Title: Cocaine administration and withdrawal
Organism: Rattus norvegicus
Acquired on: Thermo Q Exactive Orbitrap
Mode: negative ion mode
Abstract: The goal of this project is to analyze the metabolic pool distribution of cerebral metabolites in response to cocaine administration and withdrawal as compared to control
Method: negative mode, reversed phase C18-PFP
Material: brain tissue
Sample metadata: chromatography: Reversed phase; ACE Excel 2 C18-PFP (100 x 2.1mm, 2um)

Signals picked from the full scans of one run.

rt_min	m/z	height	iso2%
4.41	331.3	2.0e4	-
4.41	313.0	8.0e3	-
4.42	297.2	1.7e4	-
4.42	346.1	1.1e4	-
4.43	350.3	7.7e3	-
4.43	395.3	7.2e3	-
4.44	970.8	1.0e4	-
4.44	808.7	6.8e3	-
4.45	493.3	2.5e4	-
4.45	235.2	2.1e4	-
4.45	466.3	1.1e4	-
4.45	187.1	8.9e3	-
4.45	188.2	7.2e3	-
4.46	304.2	1.6e4	-
4.46	515.3	7.3e3	-
4.46	154.1	6.3e3	-
4.47	239.1	8.0e3	-
4.48	338.3	7.1e3	-
4.48	334.5	7.5e3	-
4.48	354.2	5.8e3	-
4.51	955.5	6.8e3	-
4.51	447.4	6.6e3	-
4.51	314.1	6.1e3	-
4.52	493.3	4.2e4	-
4.52	235.2	2.5e4	-
4.52	515.2	2.4e4	15
4.52	528.3	9.4e3	-
4.52	621.2	6.3e3	-
4.52	987.7	5.8e3	-
4.52	449.2	5.6e3	-
4.52	550.3	8.7e3	-
4.52	599.0	8.0e3	-
4.53	355.2	1.8e4	-
4.53	166.2	1.6e4	-
4.53	392.3	1.5e4	-
4.53	424.3	1.1e4	-
4.53	356.4	9.5e3	-
4.53	425.2	5.7e3	-
4.54	439.2	6.1e3	-
4.55	444.2	2.2e4	27
4.55	356.7	1.1e4	-
4.55	367.3	9.0e3	-
4.55	268.0	6.5e3	-
4.55	466.3	5.7e3	-
4.55	341.2	1.0e4	-
4.55	952.1	9.9e3	-
4.55	436.3	6.5e3	-
4.55	761.4	6.5e3	-
4.55	607.4	6.2e3	-
4.57	229.0	1.3e4	-
4.57	174.3	8.0e3	-
4.58	211.1	2.0e4	-
4.58	246.1	1.9e4	-
4.58	272.8	8.0e3	-
4.58	400.9	6.9e3	-
4.58	247.1	6.5e3	-
4.59	403.2	9.6e3	-
4.59	283.3	8.6e3	-
4.59	215.2	7.5e3	-
4.59	212.2	5.5e3	-
4.59	307.2	1.5e4	-
4.60	476.3	6.4e3	-
4.61	497.4	5.9e3	-
4.62	262.2	1.1e4	-
4.62	440.6	6.3e3	-
4.62	278.2	8.6e3	-
4.62	407.3	7.8e3	-
4.62	269.2	5.6e3	-
4.63	239.2	3.2e4	-
4.63	101.0	1.1e4	-
4.63	187.1	7.2e3	-
4.63	250.3	6.4e3	-
4.64	621.5	3.0e4	12
4.64	310.4	8.0e3	-
4.64	291.1	6.4e3	-
4.64	643.6	6.3e3	-
4.64	226.2	5.9e3	-
4.65	737.1	5.9e3	-
4.65	588.6	5.6e3	-
4.65	376.9	3.9e4	11
4.65	587.0	3.9e4	17
4.65	609.5	1.9e4	-
4.65	631.1	1.2e4	-
4.65	421.1	8.7e3	-
4.65	221.2	8.6e3	-
4.65	463.5	8.5e3	-
4.65	338.2	6.7e3	-
4.65	236.1	5.9e3	-
4.65	671.6	5.7e3	-
4.65	653.2	5.7e3	-
4.65	522.3	5.7e3	-
4.65	925.4	5.6e3	-
4.66	299.3	2.6e4	-
4.66	627.0	1.1e4	-
4.66	649.1	9.6e3	-
4.66	523.0	8.8e3	-
4.66	974.0	6.1e3	-
4.67	417.0	2.9e4	-
4.67	439.3	1.9e4	-
4.67	667.3	1.5e4	19
4.67	795.4	8.6e3	-
4.67	644.7	7.9e3	-
4.67	416.3	6.1e3	-
4.67	604.4	5.5e3	-
4.68	628.4	8.4e3	-
4.68	405.3	8.3e3	-
4.68	545.2	5.8e3	-
4.68	651.2	5.6e3	-
4.69	444.2	6.7e3	-
4.69	593.2	5.7e3	-
4.70	357.3	1.0e4	-
4.72	364.3	2.2e4	-
4.72	250.8	1.2e4	-
4.72	228.9	1.2e4	-
4.72	382.2	6.1e3	-
4.72	269.0	5.6e3	-
4.73	422.3	4.3e4	-
4.73	315.2	1.3e4	-
4.73	356.7	1.2e4	-
4.73	377.2	1.0e4	-
4.73	271.2	5.8e3	-
4.73	488.1	5.7e3	-
4.74	440.3	7.7e3	-
4.74	370.6	6.5e3	-
4.75	395.2	5.8e3	-
4.75	301.1	1.1e4	-
4.78	425.2	1.7e4	-
4.78	272.9	9.5e3	-
4.78	193.1	6.6e3	-
4.79	356.2	1.2e4	-
4.79	213.2	1.2e4	-
4.79	320.2	8.2e3	-
4.79	340.3	5.9e3	-
4.79	303.2	5.8e3	-
4.79	362.9	2.0e4	-
4.80	359.2	3.5e4	-
4.80	355.3	6.6e3	-
4.80	502.3	5.5e3	-
4.81	374.3	2.9e4	-
4.81	227.2	1.5e4	-
4.81	350.1	8.8e3	-
4.81	465.0	6.0e3	-
4.81	503.4	5.5e3	-
4.82	506.7	7.2e3	-
4.82	471.3	6.9e3	-
4.82	209.1	6.6e3	-
4.82	294.2	5.5e3	-
4.83	406.3	1.8e4	-
4.83	317.2	1.5e4	-
4.83	356.6	1.1e4	-
4.83	402.2	9.2e3	-
4.83	428.3	6.9e3	-
4.83	405.3	6.8e3	-
4.84	345.5	2.8e4	-
4.84	344.6	2.4e4	-
4.84	415.2	6.5e3	-
4.84	260.2	6.3e3	-
4.85	343.5	1.7e4	-
4.85	342.5	1.0e4	-
4.85	367.5	8.1e3	-
4.85	338.3	7.7e3	-
4.85	341.4	6.5e3	-
4.86	999.8	2.6e4	-
4.86	857.4	1.8e4	-
4.86	861.3	6.0e3	-
4.86	316.2	5.6e3	-
4.86	213.1	3.3e4	-
4.86	156.2	3.1e4	-
4.86	541.4	2.4e4	19
4.86	335.3	2.2e4	-
4.86	693.5	1.6e4	-
4.86	419.1	1.4e4	23
4.86	197.1	8.6e3	-
4.86	453.3	7.5e3	-
4.86	388.4	7.1e3	-
4.86	441.3	7.0e3	-
4.87	337.3	1.7e4	-
4.87	441.0	1.0e4	-
4.88	431.3	1.1e4	-
4.89	287.1	2.9e4	-
4.89	455.4	2.0e4	-
4.89	348.3	7.4e3	-
4.89	180.1	6.6e3	-
4.89	397.3	3.9e4	-
4.89	357.2	1.4e4	-
4.89	481.2	9.7e3	-
4.89	491.4	9.6e3	-
4.89	503.0	7.6e3	-
4.89	394.2	7.0e3	-
4.89	480.5	6.6e3	-
4.89	479.3	6.1e3	-
4.90	381.2	3.3e4	26
4.90	229.1	1.5e4	-
4.90	223.1	1.2e4	-
4.90	298.2	9.5e3	-
4.90	950.9	6.5e3	-
4.90	303.1	6.5e3	-
4.90	358.3	5.6e3	-
4.90	642.4	5.6e3	-
4.91	236.1	2.0e4	-
